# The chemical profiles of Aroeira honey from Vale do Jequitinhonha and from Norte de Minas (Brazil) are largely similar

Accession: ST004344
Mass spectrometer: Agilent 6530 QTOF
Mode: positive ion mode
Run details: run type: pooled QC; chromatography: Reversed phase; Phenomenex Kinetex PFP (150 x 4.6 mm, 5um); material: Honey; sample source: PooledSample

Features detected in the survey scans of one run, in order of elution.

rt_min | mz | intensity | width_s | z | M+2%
10.79 | 312.138 | 1.1e3 | 3 | - | -
10.79 | 145.074 | 2.1e3 | 15 | - | -
10.79 | 179.106 | 1.5e3 | 6 | - | -
10.80 | 382.147 | 1.7e3 | 21 | - | -
10.80 | 311.140 | 1.4e3 | 13 | - | -
10.80 | 330.175 | 1.2e3 | 8 | - | -
10.80 | 349.178 | 1.1e3 | 9 | - | -
10.80 | 273.094 | 1.1e3 | 4 | - | -
10.81 | 147.080 | 1.3e3 | 17 | - | -
10.81 | 133.099 | 1.2e3 | 5 | - | -
10.81 | 249.138 | 1.1e3 | 5 | - | -
10.82 | 150.091 | 4.1e3 | 3 | - | -
10.82 | 245.077 | 1.7e3 | 6 | - | -
10.82 | 119.086 | 1.5e3 | 22 | - | -
10.82 | 303.147 | 1.5e3 | 10 | - | -
10.82 | 289.124 | 1.2e3 | 7 | - | -
10.82 | 369.064 | 1.1e3 | 4 | - | -
10.83 | 335.097 | 2.4e3 | 5 | - | -
10.83 | 261.129 | 2.1e3 | 13 | - | -
10.83 | 181.123 | 1.4e3 | 5 | - | -
10.83 | 105.033 | 1.1e3 | 11 | - | -
10.84 | 163.113 | 3.1e3 | 4 | - | -
10.84 | 135.116 | 2.7e3 | 5 | - | -
10.84 | 137.096 | 2.5e3 | 14 | - | -
10.84 | 187.111 | 1.9e3 | 4 | - | -
10.84 | 121.098 | 1.8e3 | 5 | - | -
10.84 | 277.097 | 1.5e3 | 7 | - | -
10.84 | 305.154 | 1.4e3 | 14 | - | -
10.84 | 159.116 | 1.1e3 | 3 | - | -
10.84 | 111.081 | 3.4e3 | 4 | - | -
10.84 | 271.115 | 2.7e3 | 8 | - | -
10.84 | 139.075 | 2.3e3 | 5 | - | -
10.84 | 177.127 | 2.3e3 | 5 | - | -
10.84 | 400.216 | 1.9e3 | 5 | - | -
10.84 | 195.137 | 1.5e3 | 5 | - | -
10.84 | 291.112 | 1.1e3 | 6 | - | -
10.84 | 271.149 | 1.1e3 | 8 | - | -
10.85 | 307.085 | 2.2e3 | 4 | - | -
10.85 | 239.089 | 1.8e3 | 12 | - | -
10.85 | 150.127 | 1.6e3 | 9 | - | -
10.85 | 116.931 | 1.2e3 | 42 | - | -
10.85 | 268.116 | 1.1e3 | 9 | - | -
10.85 | 349.185 | 1.1e3 | 5 | - | -
10.85 | 307.104 | 1.1e3 | 5 | - | -
10.85 | 308.090 | 1.1e3 | 13 | - | -
10.86 | 209.114 | 2.1e3 | 6 | - | -
10.86 | 268.063 | 1.1e3 | 5 | - | -
10.87 | 439.186 | 2.3e3 | 5 | - | -
10.87 | 401.116 | 1.6e3 | 8 | - | -
10.87 | 265.104 | 1.4e3 | 12 | - | -
10.88 | 267.113 | 4.6e3 | 23 | - | -
10.88 | 345.154 | 2.8e3 | 6 | - | -
10.88 | 100.932 | 1.6e3 | 11 | - | -
10.88 | 313.177 | 1.6e3 | 14 | - | -
10.88 | 127.038 | 1.3e3 | 18 | - | -
10.88 | 273.100 | 1.1e3 | 5 | - | -
10.89 | 331.139 | 1.3e3 | 3 | - | -
10.89 | 233.136 | 1.1e3 | 11 | - | -
10.89 | 241.140 | 1.1e3 | 5 | - | -
10.90 | 456.183 | 3.6e3 | 5 | 1 | -
10.90 | 352.211 | 3.2e3 | 5 | - | -
10.90 | 365.110 | 2.6e3 | 6 | 1 | -
10.90 | 137.061 | 1.2e3 | 4 | - | -
10.90 | 355.174 | 3.2e3 | 7 | 1 | -
10.90 | 175.006 | 2.6e3 | 5 | - | -
10.90 | 253.104 | 2.2e3 | 7 | - | -
10.90 | 275.137 | 1.7e3 | 3 | - | -
10.90 | 234.148 | 1.4e3 | 9 | - | -
10.90 | 149.095 | 1.4e3 | 21 | - | -
10.90 | 223.094 | 1.2e3 | 5 | - | -
10.90 | 341.158 | 1.2e3 | 3 | - | -
10.91 | 195.101 | 1.4e3 | 5 | - | -
10.91 | 223.064 | 1.2e3 | 13 | - | -
10.92 | 372.218 | 1.8e3 | 7 | - | -
10.92 | 186.148 | 1.5e3 | 14 | - | -
10.92 | 131.083 | 1.2e3 | 11 | - | -
10.92 | 504.303 | 1.2e3 | 4 | - | -
10.92 | 200.057 | 1.1e3 | 4 | - | -
10.93 | 109.075 | 2.2e3 | 12 | - | -
10.93 | 309.127 | 2.0e3 | 14 | - | -
10.93 | 103.053 | 1.3e3 | 6 | - | -
10.94 | 327.143 | 2.5e3 | 10 | 1 | -
10.94 | 193.049 | 1.7e3 | 7 | - | -
10.94 | 239.126 | 1.4e3 | 9 | - | -
10.94 | 363.165 | 1.4e3 | 6 | - | -
10.94 | 401.176 | 1.4e3 | 5 | - | -
10.94 | 144.101 | 1.3e3 | 15 | - | -
10.94 | 409.093 | 1.2e3 | 7 | - | -
10.94 | 103.055 | 1.2e3 | 9 | - | -
10.94 | 369.061 | 1.1e3 | 7 | - | -
10.95 | 369.152 | 3.0e3 | 5 | - | -
10.95 | 193.051 | 2.2e3 | 3 | - | -
10.95 | 318.165 | 2.1e3 | 4 | - | -
10.95 | 382.147 | 1.7e3 | 15 | - | -
10.95 | 389.153 | 1.3e3 | 4 | - | -
10.95 | 284.128 | 4.8e3 | 4 | - | -
10.95 | 238.122 | 3.4e3 | 4 | - | -
10.95 | 347.204 | 3.1e3 | 6 | 1 | -
10.95 | 387.162 | 2.4e3 | 5 | - | -
10.95 | 293.130 | 2.2e3 | 5 | - | -
10.95 | 350.103 | 1.4e3 | 6 | - | -
10.96 | 427.100 | 3.1e3 | 16 | 1 | -
10.96 | 365.100 | 2.7e3 | 3 | - | -
10.96 | 315.156 | 2.5e3 | 12 | - | -
10.96 | 149.060 | 1.9e3 | 11 | - | -
10.96 | 217.048 | 1.6e3 | 24 | - | -
10.96 | 159.084 | 1.5e3 | 9 | - | -
10.96 | 257.099 | 1.3e3 | 4 | - | -
10.96 | 344.133 | 1.3e3 | 4 | - | -
10.96 | 175.114 | 1.2e3 | 4 | - | -
10.96 | 283.113 | 1.1e3 | 10 | - | -
10.97 | 285.126 | 2.0e3 | 7 | - | -
10.97 | 317.155 | 1.8e3 | 7 | - | -
10.97 | 279.158 | 1.6e3 | 16 | - | -
10.97 | 137.058 | 1.4e3 | 20 | - | -
10.97 | 360.177 | 1.3e3 | 5 | - | -
10.97 | 349.174 | 1.1e3 | 5 | - | -
10.98 | 325.104 | 2.8e3 | 5 | - | -
10.98 | 201.123 | 1.7e3 | 17 | - | -
10.98 | 287.145 | 1.7e3 | 4 | - | -
10.98 | 376.084 | 1.5e3 | 4 | - | -
10.98 | 203.107 | 1.4e3 | 6 | - | -
10.98 | 275.115 | 1.4e3 | 6 | - | -
10.98 | 264.127 | 1.3e3 | 3 | - | -
10.98 | 205.084 | 1.3e3 | 3 | - | -
10.98 | 371.032 | 1.2e3 | 3 | - | -
10.98 | 233.120 | 1.2e3 | 4 | - | -
10.98 | 234.146 | 1.1e3 | 4 | - | -
10.99 | 187.085 | 1.9e3 | 6 | - | -
10.99 | 353.302 | 1.6e3 | 70 | - | -
10.99 | 295.147 | 1.3e3 | 4 | - | -
11.00 | 279.116 | 1.3e3 | 8 | - | -
11.00 | 341.266 | 1.2e3 | 19 | - | -
11.01 | 321.130 | 4.0e3 | 6 | 1 | -
11.01 | 256.108 | 2.0e3 | 4 | - | -
11.01 | 134.893 | 1.3e3 | 51 | - | -
11.01 | 348.118 | 1.2e3 | 7 | - | -
11.01 | 128.955 | 1.1e3 | 4 | - | -
11.01 | 475.325 | 1.9e3 | 4 | - | -
11.01 | 279.161 | 1.3e3 | 9 | - | -
11.03 | 355.172 | 4.6e3 | 4 | - | -
11.03 | 281.134 | 1.3e3 | 11 | - | -
11.03 | 189.125 | 1.3e3 | 6 | - | -
11.03 | 207.137 | 1.3e3 | 7 | - | -
11.03 | 299.110 | 1.3e3 | 4 | - | -
11.03 | 147.116 | 1.2e3 | 10 | - | -
11.03 | 233.078 | 1.2e3 | 8 | - | -
11.03 | 425.212 | 1.1e3 | 9 | - | -
11.03 | 376.131 | 1.1e3 | 4 | - | -
11.04 | 139.111 | 3.6e3 | 4 | - | -
11.04 | 109.074 | 2.1e3 | 8 | - | -
11.04 | 121.099 | 1.6e3 | 16 | - | -
11.04 | 185.072 | 1.4e3 | 5 | - | -
11.04 | 129.067 | 1.4e3 | 7 | - | -
11.04 | 163.118 | 1.2e3 | 12 | - | -
11.04 | 233.074 | 1.1e3 | 4 | - | -
11.05 | 209.112 | 2.8e3 | 3 | - | -
11.05 | 150.124 | 1.7e3 | 5 | - | -
11.05 | 121.101 | 1.3e3 | 6 | - | -
11.05 | 265.024 | 1.2e3 | 4 | - | -
11.05 | 327.136 | 1.1e3 | 4 | - | -
11.05 | 111.091 | 1.1e3 | 6 | - | -
11.05 | 133.061 | 1.1e3 | 7 | - | -
11.06 | 203.047 | 3.4e3 | 3 | - | -
11.06 | 227.116 | 3.2e3 | 5 | 1 | -
11.06 | 261.130 | 2.3e3 | 14 | - | -
11.06 | 147.080 | 2.0e3 | 8 | - | -
11.06 | 144.044 | 1.8e3 | 13 | - | -
11.06 | 249.044 | 1.2e3 | 5 | - | -
11.06 | 102.943 | 1.1e3 | 9 | - | -
11.06 | 349.184 | 1.1e3 | 5 | - | -
11.06 | 323.139 | 3.6e3 | 6 | 1 | -
11.06 | 503.190 | 1.6e3 | 6 | - | -
11.06 | 317.118 | 1.4e3 | 10 | - | -
11.06 | 409.186 | 1.3e3 | 4 | - | -
11.06 | 363.111 | 1.3e3 | 6 | - | -
11.06 | 482.257 | 1.1e3 | 6 | - | -
11.06 | 126.967 | 1.1e3 | 22 | - | -
11.07 | 245.091 | 3.6e3 | 6 | - | -
11.07 | 287.054 | 1.2e3 | 5 | - | -
11.07 | 471.179 | 1.1e3 | 9 | - | -
11.08 | 247.088 | 1.9e3 | 5 | - | -
11.08 | 347.171 | 1.7e3 | 10 | - | -
11.08 | 274.173 | 1.4e3 | 3 | - | -
11.08 | 130.066 | 1.2e3 | 7 | - | -
11.09 | 228.065 | 2.1e3 | 5 | - | -
11.09 | 401.115 | 2.0e3 | 9 | - | -
11.09 | 351.132 | 1.9e3 | 6 | - | -
11.09 | 325.113 | 1.5e3 | 5 | - | -
11.09 | 159.082 | 1.2e3 | 17 | - | -
11.09 | 307.108 | 1.2e3 | 12 | - | -
11.10 | 345.153 | 3.9e3 | 6 | - | -
11.10 | 365.111 | 3.1e3 | 6 | - | -
11.10 | 387.095 | 3.0e3 | 4 | 1 | -
11.10 | 329.164 | 2.4e3 | 4 | - | -
11.10 | 129.101 | 1.9e3 | 58 | - | -
11.10 | 217.108 | 1.7e3 | 5 | - | -
11.10 | 309.129 | 1.7e3 | 6 | - | -
11.10 | 203.081 | 1.6e3 | 5 | - | -
11.10 | 347.165 | 1.4e3 | 5 | - | -
